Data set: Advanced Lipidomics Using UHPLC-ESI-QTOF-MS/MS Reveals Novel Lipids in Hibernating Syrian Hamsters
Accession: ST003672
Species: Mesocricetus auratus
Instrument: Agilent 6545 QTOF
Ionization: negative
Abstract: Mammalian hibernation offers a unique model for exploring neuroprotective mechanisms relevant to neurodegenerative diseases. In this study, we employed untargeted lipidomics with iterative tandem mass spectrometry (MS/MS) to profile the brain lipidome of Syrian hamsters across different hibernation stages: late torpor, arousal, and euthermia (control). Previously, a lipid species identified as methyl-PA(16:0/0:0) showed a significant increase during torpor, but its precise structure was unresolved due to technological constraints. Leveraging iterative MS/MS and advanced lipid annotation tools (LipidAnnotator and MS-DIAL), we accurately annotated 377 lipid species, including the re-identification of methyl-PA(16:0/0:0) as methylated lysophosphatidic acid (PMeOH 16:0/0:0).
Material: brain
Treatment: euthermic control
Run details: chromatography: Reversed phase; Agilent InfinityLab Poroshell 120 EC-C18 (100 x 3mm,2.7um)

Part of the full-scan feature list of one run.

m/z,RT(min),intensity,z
712.641,12.19,8.9e3,1
730.645,12.19,7.8e3,1
779.590,12.19,6.7e3,-
734.591,12.20,6.7e3,1
689.571,12.20,6.6e3,1
854.708,12.20,9.0e3,1
828.694,12.21,3.6e5,1
888.714,12.21,9.4e4,1
970.717,12.21,3.4e4,1
1052.720,12.21,1.3e4,1
910.695,12.21,1.2e4,1
1074.702,12.21,9.2e3,1
864.670,12.22,8.6e4,1
891.689,12.22,7.5e4,1
942.685,12.22,1.4e4,1
831.656,12.23,3.2e4,1
840.693,12.23,3.1e4,1
857.671,12.23,1.6e4,1
876.671,12.23,1.0e4,1
834.633,12.23,9.2e3,1
903.688,12.23,8.2e3,1
900.714,12.23,7.6e3,1
796.622,12.24,9.3e3,1
770.606,12.24,9.1e3,1
395.388,12.25,1.1e4,-
875.695,12.27,2.7e4,1
964.773,12.27,1.4e4,1
926.691,12.27,6.7e3,1
872.720,12.28,9.8e4,1
848.675,12.28,2.9e4,1
812.698,12.28,2.1e4,1
954.721,12.28,9.7e3,1
465.466,12.29,2.0e4,1
708.651,12.30,1.3e5,1
711.625,12.30,2.0e4,1
684.606,12.30,9.7e3,-
685.609,12.30,8.4e3,1
762.622,12.30,7.8e3,1
715.588,12.30,2.5e4,1
682.634,12.30,2.4e4,1
423.419,12.31,8.5e3,1
720.650,12.32,3.5e4,1
723.625,12.32,7.4e3,-
726.661,12.33,1.8e4,1
697.610,12.33,1.3e4,1
694.635,12.34,5.3e4,1
842.708,12.35,7.5e3,1
784.622,12.36,2.6e4,1
810.637,12.36,1.5e4,1
854.708,12.36,1.2e4,1
665.572,12.40,1.8e4,1
691.587,12.40,5.0e4,1
683.582,12.42,2.0e4,1
709.598,12.43,3.6e4,1
735.613,12.43,7.2e3,1
696.650,12.45,8.4e3,1
992.804,12.46,1.3e4,1
966.788,12.46,8.3e3,1
734.666,12.46,7.8e3,1
479.482,12.47,2.1e4,1
666.639,12.47,7.4e3,1
711.625,12.48,1.6e4,1
708.651,12.49,7.4e4,1
684.605,12.49,7.9e3,1
778.590,12.53,1.1e4,-
710.666,12.61,1.3e4,1
754.692,12.63,8.7e3,1
493.498,12.67,9.6e3,1
719.618,12.69,1.4e4,1
693.603,12.70,1.5e4,1
737.629,12.73,9.2e3,1
507.513,12.88,8.8e3,1
738.697,12.94,7.4e3,1
782.723,12.95,8.8e3,1
996.010,13.35,6.5e3,-
981.019,14.29,1.2e5,-
256.235,14.50,2.4e4,-
255.232,14.87,1.4e5,-
325.183,15.41,1.8e4,-
311.167,15.48,1.6e4,-
339.199,16.05,1.4e4,-
100.933,17.94,6.7e4,-
101.933,17.94,7.5e3,-
141.016,17.95,7.9e4,-
387.025,17.96,2.0e4,-
511.016,17.96,1.8e4,-
469.027,17.96,1.7e4,1
593.019,17.96,1.6e4,1
305.022,17.96,1.6e4,-
799.012,17.96,1.1e4,1
675.022,17.96,1.1e4,1
347.010,17.96,9.8e3,-
841.001,17.96,7.1e3,1
717.010,17.97,6.8e3,1
122.969,18.00,6.3e4,-
127.055,18.01,1.9e4,1
118.924,18.02,9.9e4,-
119.924,18.02,9.9e3,-
152.992,18.04,1.1e4,-
102.976,18.06,2.1e4,-
